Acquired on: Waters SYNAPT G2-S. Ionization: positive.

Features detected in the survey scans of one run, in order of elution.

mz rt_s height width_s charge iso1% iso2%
130.050 209 1.1e3 10 - - -
200.091 209 1.0e3 8 - - -
151.075 209 1.0e3 7 - - -
241.071 209 1.0e3 5 - - -
121.101 209 9.4e2 9 - - -
352.102 209 9.1e2 8 - - -
259.165 209 9.1e2 10 - - -
463.085 209 8.6e2 5 - - -
245.149 209 8.5e2 18 - - -
136.076 209 8.3e2 11 - - -
163.112 209 8.0e2 9 - - -
135.117 209 7.9e2 9 - - -
223.133 209 7.2e2 7 - - -
121.065 209 7.1e2 10 - - -
190.050 209 7.1e2 8 - - -
156.065 209 6.9e2 8 - - -
239.069 209 6.9e2 5 - - -
175.148 209 6.5e2 10 - - -
209.092 209 6.4e2 5 - - -
209.153 209 6.3e2 9 - - -
219.136 209 6.1e2 7 - - -
247.108 209 6.1e2 7 - - -
289.069 209 6.0e2 12 - - -
193.050 209 5.7e2 8 - - -
178.051 209 5.5e2 11 - - -
166.050 209 5.3e2 9 - - -
204.086 209 5.0e2 10 - - -
225.149 209 5.0e2 6 - - -
165.127 209 4.7e2 9 - - -
244.117 209 4.7e2 7 - - -
272.125 209 4.7e2 12 - - -
109.065 209 4.5e2 13 - - -
307.032 209 4.2e2 6 - - -
155.084 209 4.2e2 8 - - -
141.018 209 4.1e2 9 - - -
124.112 209 4.0e2 7 - - -
210.076 209 4.0e2 6 - - -
197.093 209 3.9e2 10 - - -
123.080 209 3.7e2 12 - - -
200.985 209 3.7e2 6 - - -
121.040 210 1.6e3 7 - - -
243.112 210 1.1e3 6 - - -
254.102 210 1.1e3 7 - - -
154.050 210 1.1e3 8 - - -
322.091 210 1.1e3 8 - - -
292.118 210 9.7e2 5 - - -
238.143 210 9.3e2 6 - - -
389.123 210 8.8e2 6 - - -
178.086 210 8.0e2 16 - - -
191.107 210 7.7e2 9 - - -
167.070 210 7.6e2 10 - - -
159.028 210 6.7e2 7 - - -
105.070 210 6.2e2 11 - - -
188.092 210 6.2e2 16 - - -
304.122 210 5.8e2 6 - - -
251.127 210 4.6e2 7 - - -
299.172 210 4.2e2 5 - - -
179.033 210 4.1e2 8 - - -
195.066 210 3.6e2 8 - - -
315.228 212 1.8e3 5 - - -
167.118 212 8.1e2 13 - - -
316.102 212 8.0e2 8 - - -
144.324 212 5.6e2 9 - - -
275.195 212 5.5e2 7 - - -
610.182 213 5.4e2 8 1 60 -
627.574 213 5.2e2 3 - - -
334.112 213 4.8e2 11 - - -
144.334 213 4.5e2 6 - - -
759.605 214 8.4e2 5 1 73 -
283.126 214 6.9e2 5 - - -
270.170 214 4.6e2 10 - - -
823.111 214 4.3e2 5 - - -
505.060 214 3.8e2 6 - - -
289.203 214 3.8e2 12 - - -
626.579 215 9.9e2 7 - - -
601.187 215 6.1e2 9 - - -
563.571 215 5.6e2 6 - - -
144.379 215 5.5e2 26 - - -
144.302 215 4.2e2 8 - - -
110.007 215 4.1e2 10 - - -
257.115 215 4.0e2 10 - - -
220.082 215 3.7e2 13 - - -
116.107 216 1.7e3 4 - - -
144.373 216 7.4e2 13 - - -
273.145 216 7.3e2 11 - - -
726.200 216 6.8e2 9 1 24 -
803.128 216 6.7e2 6 - - -
398.033 216 4.1e2 8 - - -
144.231 216 4.0e2 4 - - -
283.130 216 3.8e2 8 - - -
493.280 217 1.2e3 5 1 35 -
144.358 217 5.0e2 14 - - -
146.118 217 4.6e2 5 - - -
144.350 217 4.0e2 26 - - -
158.130 217 4.0e2 13 - - -
630.070 217 3.7e2 6 - - -
199.054 217 3.7e2 14 - - -
152.057 218 1.3e3 20 - - -
343.160 218 9.6e2 13 1 20 -
144.423 218 6.1e2 16 - - -
241.154 218 5.4e2 17 1 27 -
144.253 218 4.4e2 18 - - -
221.128 218 4.3e2 10 - - -
240.109 219 1.6e3 15 - - -
235.133 219 1.3e3 9 1 18 -
151.112 219 1.1e3 10 1 15 -
208.133 219 9.0e2 10 - - -
155.118 219 8.2e2 3 - - -
416.262 219 6.8e2 4 - - -
227.138 219 6.3e2 13 - - -
196.083 219 5.1e2 17 - - -
133.031 219 4.1e2 12 - - -
287.160 220 1.5e3 14 1 17 -
157.061 220 1.1e3 13 - - -
124.087 220 1.1e3 9 - - -
123.117 220 1.0e3 9 - - -
170.081 220 1.0e3 10 - - -
185.128 220 7.0e2 9 - - -
428.187 220 7.0e2 8 - - -
166.097 220 7.0e2 26 - - -
269.149 220 5.1e2 13 - - -
252.066 220 4.2e2 8 - - -
417.267 220 4.0e2 4 - - -
144.279 220 3.6e2 10 - - -
197.128 221 1.7e3 11 1 12 -
151.087 221 1.3e3 4 - - -
207.113 221 5.1e2 6 - - -
144.406 221 4.5e2 7 - - -
144.390 221 4.2e2 7 - - -
256.130 221 3.7e2 10 - - -
261.181 222 1.8e3 5 - - -
182.058 222 1.6e3 5 - - -
102.055 222 1.4e3 32 - - -
309.179 222 1.2e3 4 - - -
262.038 222 9.6e2 17 - - -
111.055 222 9.5e2 12 - - -
144.367 222 7.6e2 11 - - -
144.432 222 5.6e2 16 - - -
144.386 223 7.3e2 17 - - -
139.123 223 4.7e2 11 - - -
144.442 223 4.4e2 10 - - -
144.395 223 3.6e2 7 - - -
195.112 226 1.2e3 8 - - -
116.107 226 1.1e3 5 - - -
225.160 226 8.3e2 4 - - -
183.112 228 1.2e3 5 - - -
216.032 228 9.8e2 15 - - -
136.075 228 6.8e2 15 - - -
124.076 228 4.4e2 5 - - -
136.994 229 5.4e2 5 - - -
143.118 230 1.1e3 3 - - -
165.101 230 4.1e2 7 - - -
138.102 231 1.2e3 9 - - -
100.075 231 1.0e3 4 - - -
225.124 231 4.6e2 8 - - -
432.104 231 4.1e2 7 - - -
194.092 231 3.8e2 9 - - -
181.096 231 3.7e2 8 - - -
120.102 232 1.1e3 4 - - -
166.098 232 6.4e2 14 - - -
170.092 232 5.5e2 18 - - -
109.076 232 3.7e2 11 - - -
255.065 233 1.8e3 20 1 24 -
180.101 233 7.8e2 6 - - -
514.533 233 6.3e2 30 - - -
180.088 233 5.8e2 4 - - -
170.063 233 5.6e2 3 - - -
128.107 234 1.9e3 3 1 4 -
152.070 234 1.0e3 5 - - -
280.165 234 8.5e2 3 - - -
119.060 234 4.3e2 4 - - -
108.044 234 4.2e2 3 - - -
274.118 235 1.8e3 4 1 21 -
180.051 235 6.7e2 10 - - -
159.113 235 6.3e2 4 - - -
239.139 236 9.2e2 5 - - -
168.149 237 6.9e2 8 - - -
240.268 237 6.5e2 30 - - -
218.138 238 1.3e3 6 1 19 -
458.470 238 5.7e2 30 - - -
182.192 238 4.0e2 12 - - -
211.108 238 3.7e2 5 - - -
284.331 239 1.3e3 28 - - -
124.112 239 6.8e2 5 - - -
182.190 239 3.9e2 17 - - -
114.091 241 1.5e3 5 - - -
163.969 241 4.3e2 22 - - -
684.201 241 3.7e2 11 - - -
195.113 242 1.2e3 6 - - -
223.055 242 4.1e2 12 - - -
486.502 242 4.0e2 27 - - -
143.030 244 6.5e2 21 - - -
411.161 244 6.5e2 15 1 13 -
183.112 244 5.9e2 8 - - -
240.986 245 4.7e2 17 - - -
211.068 246 1.0e3 16 1 16 -
186.087 246 8.9e2 19 1 14 -
116.047 246 8.5e2 12 - - -
260.148 247 1.1e3 6 - - -
227.129 247 4.7e2 6 - - -
201.073 247 4.1e2 11 1 23 -
160.037 248 1.5e3 15 1 18 -
239.138 248 1.1e3 5 - - -
305.185 248 7.1e2 6 - - -
461.106 248 4.0e2 9 - - -
138.358 248 4.0e2 9 - - -
148.097 249 1.6e3 17 - - -
236.022 249 6.3e2 9 - - -
228.170 249 6.0e2 4 - - -
206.117 249 5.0e2 8 - - -
307.200 249 4.4e2 11 - - -
227.127 249 4.4e2 21 - - -
227.139 249 4.3e2 6 - - -
138.327 249 4.3e2 5 - - -
211.142 249 4.2e2 5 - - -
133.076 250 1.5e3 13 1 15 -
220.045 250 9.1e2 10 1 22 -
136.039 250 7.0e2 14 - - -
120.044 250 6.1e2 7 - - -
334.337 251 6.5e2 31 - - -
145.049 251 6.0e2 7 - - -
144.050 251 5.8e2 6 - - -
318.190 251 4.2e2 12 - - -
285.151 251 3.8e2 10 - - -
220.117 252 1.5e3 6 - - -
262.164 252 1.4e3 9 1 17 -
319.200 252 1.2e3 4 - - -
241.154 252 1.2e3 7 - - -
130.049 252 9.2e2 20 - - -
202.107 252 8.4e2 5 - - -
100.075 252 7.0e2 5 - - -
245.149 252 6.2e2 11 - - -
285.155 252 6.1e2 8 - - -
184.096 252 6.0e2 5 - - -
149.096 252 3.8e2 12 - - -
153.040 253 8.9e2 15 - - -
133.031 253 6.3e2 10 - - -
189.017 253 5.8e2 17 - - -
125.025 253 4.9e2 10 - - -
114.091 253 4.6e2 5 - - -
188.128 253 4.3e2 10 - - -
279.132 253 3.9e2 22 - - -
147.991 253 3.8e2 4 - - -
225.009 253 3.6e2 4 - - -
427.135 254 8.7e2 4 - - -
225.123 254 7.4e2 4 - - -
186.112 254 4.5e2 5 - - -
176.010 255 1.8e3 4 - - -
364.903 255 1.7e3 3 - - -
212.068 255 1.4e3 4 - - -
132.021 255 8.3e2 4 - - -
323.039 255 6.2e2 5 - - -
200.050 255 3.8e2 8 - - -
225.970 256 1.4e3 6 - - -
376.928 256 1.2e3 8 1 34 54
179.982 256 8.7e2 3 - - -
307.045 256 6.7e2 3 - - -
294.928 256 4.9e2 10 - - -
560.856 256 4.1e2 3 - - -
323.946 256 4.0e2 5 - - -
392.905 257 1.5e3 5 - - -
715.853 257 1.0e3 5 - - -
656.904 257 9.7e2 6 - - -
316.919 257 9.5e2 5 - - -
178.873 257 9.0e2 6 - - -
460.950 257 6.9e2 5 - - -
756.875 257 6.8e2 4 - - -
617.875 257 6.6e2 5 - - -
372.829 257 6.4e2 8 - - -
572.881 257 6.4e2 15 - - -
768.834 257 6.3e2 5 - - -
612.848 257 6.3e2 4 - - -
669.862 257 5.7e2 5 - - -
758.808 257 5.4e2 5 - - -
806.803 257 5.4e2 6 - - -
486.837 257 5.0e2 5 - - -
375.936 257 4.8e2 6 - - -
474.903 257 4.7e2 5 - - -
394.904 257 3.7e2 6 - - -
514.871 257 3.7e2 10 - - -
666.758 258 1.5e3 8 - - -
766.732 258 1.1e3 9 - - -
610.849 258 9.8e2 8 - - -
754.880 258 9.0e2 7 - - -
512.873 258 8.5e2 8 - - -
568.780 258 6.3e2 13 - - -
362.975 258 6.3e2 6 - - -
670.856 258 5.6e2 7 - - -
218.943 258 5.2e2 6 - - -
571.889 258 4.6e2 8 - - -
570.781 258 4.1e2 6 - - -
470.804 260 5.4e2 13 - - -
337.893 261 3.7e2 10 - - -
237.918 262 1.2e3 12 - - -
265.111 262 7.4e2 4 - - -
729.799 263 7.7e2 10 - - -
730.798 263 7.1e2 8 - - -
140.936 264 8.2e2 13 - - -
789.793 268 1.8e3 4 - - -
791.793 268 1.1e3 14 - - -
597.834 268 9.2e2 4 - - -
668.755 268 8.3e2 5 - - -
499.857 268 5.4e2 4 - - -
702.839 268 4.4e2 17 - - -
704.839 268 4.3e2 9 - - -
310.932 268 3.7e2 4 - - -
301.907 269 1.9e3 6 - - -
392.905 269 1.2e3 5 - - -
376.927 269 1.1e3 5 - - -
212.956 269 7.1e2 8 - - -
760.803 269 5.6e2 3 - - -
414.895 269 5.5e2 15 - - -
257.992 269 5.3e2 6 - - -
695.879 269 5.3e2 4 - - -
378.926 269 4.9e2 5 - - -
560.856 270 1.4e3 5 - - -
462.879 270 1.4e3 6 - - -
658.832 270 1.3e3 5 - - -
293.029 270 8.3e2 6 - - -
179.982 270 8.3e2 9 - - -
364.967 270 7.4e2 9 - - -
821.807 270 6.9e2 5 - - -
562.853 270 6.1e2 5 - - -
212.068 270 6.0e2 6 - - -
823.800 270 3.7e2 4 - - -
160.096 271 1.7e3 5 - - -
250.983 271 1.3e3 12 - - -
122.071 271 9.6e2 11 - - -
625.850 271 9.4e2 5 - - -
255.133 271 7.4e2 4 - - -
132.102 271 5.5e2 4 - - -
723.826 271 4.8e2 4 - - -
285.153 271 4.2e2 3 - - -
368.967 272 8.7e2 8 - - -
387.070 272 6.2e2 4 - - -
361.364 273 9.7e2 20 - - -
279.110 273 7.4e2 8 - - -
242.078 273 6.8e2 9 - - -
250.035 273 6.1e2 6 - - -
137.071 273 4.8e2 9 - - -
240.268 273 3.9e2 17 - - -
182.058 275 1.7e3 9 - - -
212.077 275 6.1e2 15 - - -
226.083 275 5.5e2 6 - - -
514.532 275 4.8e2 20 - - -
348.928 276 8.8e2 9 - - -
511.900 276 7.0e2 9 - - -
185.959 276 6.0e2 11 - - -
368.897 276 5.2e2 9 - - -
614.930 276 4.0e2 11 - - -
837.835 276 3.6e2 6 - - -
489.914 277 8.7e2 10 - - -
609.299 277 6.2e2 13 1 30 -
674.866 277 5.0e2 6 - - -
123.055 277 4.1e2 13 - - -
163.977 278 1.2e3 11 - - -
451.959 278 1.1e3 9 - - -
326.946 278 1.1e3 12 - - -
188.127 278 9.2e2 9 - - -
349.112 278 6.0e2 11 - - -
294.180 278 4.5e2 13 - - -
435.979 278 3.7e2 8 - - -
414.004 279 2.0e3 11 1 9 21
539.019 279 1.5e3 10 1 26 26
827.002 279 7.1e2 8 - - -
376.050 279 6.5e2 7 - - -
652.884 279 5.7e2 9 - - -
739.943 279 5.3e2 6 1 24 33
239.139 279 5.2e2 6 - - -
576.972 279 5.2e2 9 - - -
349.117 279 5.0e2 13 - - -
255.073 279 4.8e2 6 - - -
293.185 279 3.8e2 5 - - -
284.330 280 7.6e2 18 - - -
104.070 280 6.1e2 10 - - -
398.018 280 5.9e2 10 1 21 25
701.991 280 5.8e2 8 - - -
288.984 280 5.2e2 12 - - -
501.064 280 4.9e2 11 - - -
828.997 280 4.3e2 7 - - -
311.159 281 1.7e3 14 1 22 -
288.991 281 1.1e3 7 - - -
251.036 281 8.5e2 11 - - -
273.005 281 8.0e2 14 - - -
157.097 281 6.6e2 8 - - -
789.048 281 6.1e2 7 - - -
253.128 281 4.1e2 5 - - -
198.087 282 1.4e3 12 - - -
340.101 282 1.3e3 12 - - -
206.102 282 1.0e3 9 - - -
124.087 282 7.6e2 8 - - -
189.017 282 7.3e2 15 - - -
166.072 282 6.3e2 10 - - -
152.081 282 6.3e2 11 - - -
142.097 282 5.8e2 6 - - -
378.055 282 4.5e2 7 - - -
444.160 282 4.4e2 12 - - -
188.091 282 4.3e2 16 - - -
477.101 282 4.1e2 5 - - -
473.930 282 3.9e2 10 - - -
